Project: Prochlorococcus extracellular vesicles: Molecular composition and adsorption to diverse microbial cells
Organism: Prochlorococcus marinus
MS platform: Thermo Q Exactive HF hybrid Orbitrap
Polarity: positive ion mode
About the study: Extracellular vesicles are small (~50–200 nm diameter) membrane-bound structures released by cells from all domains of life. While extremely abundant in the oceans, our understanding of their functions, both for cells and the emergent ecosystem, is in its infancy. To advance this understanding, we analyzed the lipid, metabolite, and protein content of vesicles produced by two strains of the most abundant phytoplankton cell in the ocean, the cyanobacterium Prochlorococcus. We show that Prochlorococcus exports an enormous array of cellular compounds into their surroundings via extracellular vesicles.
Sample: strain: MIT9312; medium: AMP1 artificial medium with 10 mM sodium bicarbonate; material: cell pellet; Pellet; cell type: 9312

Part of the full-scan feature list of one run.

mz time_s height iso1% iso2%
89.060 2 7.1e5 - -
125.060 2 7.1e5 8 -
117.091 2 6.8e5 - -
97.102 2 6.7e5 - -
137.060 2 6.5e5 9 -
149.096 2 6.4e5 13 -
127.112 2 6.2e5 - -
143.107 2 5.5e5 - -
103.076 2 5.2e5 - -
153.091 2 5.0e5 - -
137.096 2 4.8e5 - -
149.060 2 4.4e5 7 -
169.122 2 4.4e5 - -
151.075 2 4.0e5 - -
133.065 2 4.0e5 - -
104.050 2 3.9e5 - -
141.127 2 3.4e5 - -
131.107 2 3.4e5 - -
167.107 2 3.3e5 - -
157.122 2 3.3e5 - -
155.107 2 3.2e5 - -
159.138 2 3.2e5 - -
111.117 2 2.9e5 - -
155.143 2 2.8e5 - -
129.127 2 2.6e5 - -
102.092 2 2.6e5 - -
171.138 2 2.6e5 - -
138.136 2 2.3e5 - -
117.070 2 2.3e5 - -
125.023 2 2.2e5 - -
129.055 2 2.1e5 - -
161.132 2 2.0e5 - -
147.102 2 2.0e5 - -
167.143 2 1.9e5 - -
169.159 2 1.9e5 - -
183.174 2 1.8e5 - -
159.117 2 1.8e5 - -
133.068 2 1.8e5 - -
127.039 2 1.6e5 - -
103.055 2 1.5e5 - -
141.055 2 1.3e5 - -
171.174 2 1.2e5 - -
169.086 2 1.2e5 - -
157.159 2 1.2e5 - -
159.011 2 1.2e5 - -
175.075 2 1.1e5 - -
157.086 2 1.1e5 - -
173.082 2 8.1e4 - -
179.143 2 7.6e4 - -
185.081 2 6.2e4 - -
144.146 2 6.0e4 - -
141.091 3 4.8e5 - -
147.080 3 4.1e5 - -
155.070 3 1.7e5 - -
151.148 3 1.7e5 - -
131.049 3 1.5e5 - -
161.060 3 1.5e5 - -
143.070 3 1.4e5 - -
147.044 3 1.4e5 - -
185.190 3 1.1e5 - -
181.086 3 1.1e5 - -
159.080 3 1.1e5 - -
171.101 3 1.0e5 - -
162.099 3 5.9e4 - -
195.138 4 9.6e4 - -
115.073 4 7.3e4 - -
197.103 5 3.3e5 - -
100.076 6 7.0e5 - -
178.109 6 3.1e5 - -
81.045 6 3.0e5 - -
161.082 6 2.6e5 - -
115.050 6 1.9e5 - -
196.119 6 1.8e5 - -
202.109 6 1.7e5 - -
100.051 7 7.1e5 - -
125.082 7 5.8e5 - -
144.077 7 4.5e5 - -
143.081 7 3.9e5 - -
123.055 7 3.6e5 - -
129.066 7 3.2e5 - -
163.123 7 2.8e5 - -
108.056 7 2.0e5 - -
160.097 7 1.7e5 - -
168.077 7 1.7e5 - -
144.102 7 1.6e5 - -
150.066 7 1.2e5 - -
142.086 7 1.0e5 - -
124.040 7 8.8e4 - -
126.066 8 7.1e5 - -
109.076 8 7.0e5 - -
125.108 8 7.0e5 - -
130.098 8 7.0e5 - -
154.097 8 6.8e5 - -
102.067 8 6.4e5 - -
142.098 8 5.6e5 - -
138.066 8 5.2e5 8 -
138.103 8 5.0e5 - -
128.082 8 4.9e5 - -
150.103 8 4.7e5 - -
117.066 8 4.4e5 - -
152.082 8 4.3e5 - -
139.087 8 3.8e5 - -
145.097 8 3.6e5 - -
166.098 8 3.5e5 - -
100.087 8 3.5e5 - -
107.967 8 3.4e5 - -
89.071 8 3.3e5 - -
116.082 8 3.3e5 - -
169.108 8 3.2e5 - -
167.093 8 3.1e5 - -
96.045 8 2.9e5 - -
110.060 8 2.7e5 - -
141.066 8 2.7e5 - -
153.077 8 2.7e5 - -
170.092 8 2.6e5 - -
131.082 8 2.6e5 - -
155.118 8 2.6e5 - -
181.108 8 2.5e5 - -
156.077 8 2.2e5 - -
182.092 8 2.2e5 - -
123.092 8 2.1e5 - -
155.081 8 2.1e5 - -
155.093 8 1.9e5 - -
169.097 8 1.9e5 - -
137.071 8 1.7e5 - -
165.077 8 1.6e5 - -
141.077 8 1.5e5 - -
180.113 8 1.5e5 - -
130.061 8 1.4e5 - -
142.061 8 1.2e5 - -
173.140 8 1.2e5 - -
96.081 8 1.2e5 - -
88.087 8 1.1e5 - -
183.088 8 1.1e5 - -
205.109 8 1.0e5 - -
152.071 8 1.0e5 - -
139.062 8 9.9e4 - -
139.050 8 9.6e4 - -
142.123 8 9.5e4 - -
194.104 8 8.8e4 - -
194.129 8 8.7e4 - -
140.107 8 8.5e4 - -
179.118 8 7.9e4 - -
180.124 8 7.8e4 - -
169.134 8 6.9e4 - -
182.104 8 6.0e4 - -
202.975 9 2.1e5 - -
127.098 9 1.9e5 - -
171.088 9 6.0e4 - -
136.994 9 5.8e4 - -
367.094 10 1.9e5 - -
164.082 10 1.3e5 - -
175.108 10 6.2e4 - -
120.081 10 5.9e4 - -
436.152 11 7.3e4 - -
150.077 11 7.2e4 - -
95.025 12 8.4e4 - -
179.064 12 8.1e4 - -
91.051 13 8.1e4 - -
143.120 14 8.9e4 - -
166.108 14 6.0e4 - -
146.980 15 5.2e5 - -
185.115 15 1.3e5 - -
141.085 15 8.1e4 - -
130.065 16 1.2e5 - -
105.066 16 6.9e4 - -
152.093 16 6.5e4 - -
95.069 16 6.1e4 - -
158.096 17 1.9e5 - -
106.065 17 7.3e4 - -
537.166 17 6.3e4 - -
108.081 18 2.8e5 - -
143.120 18 8.0e4 - -
136.112 18 6.9e4 - -
124.041 19 7.2e4 - -
144.081 20 9.6e4 - -
116.107 21 2.9e5 - -
88.113 23 3.0e5 - -
167.079 23 1.6e5 - -
168.088 23 6.8e4 - -
122.097 26 1.4e5 - -
150.128 26 8.7e4 - -
125.060 27 7.8e4 - -
139.050 27 6.1e4 - -
104.107 28 5.7e5 - -
140.068 28 1.3e5 - -
210.197 28 8.3e4 - -
405.200 29 1.6e5 - -
235.081 29 1.3e5 - -
80.948 30 6.6e4 - -
103.132 31 1.1e5 - -
139.050 32 5.7e4 - -
150.112 36 6.5e4 - -
251.173 38 5.8e4 - -
184.920 39 6.4e4 - -
168.946 54 2.2e5 - -
148.993 54 1.7e5 - -
143.154 54 1.6e5 - -
290.884 54 8.4e4 - -
202.975 54 7.5e4 - -
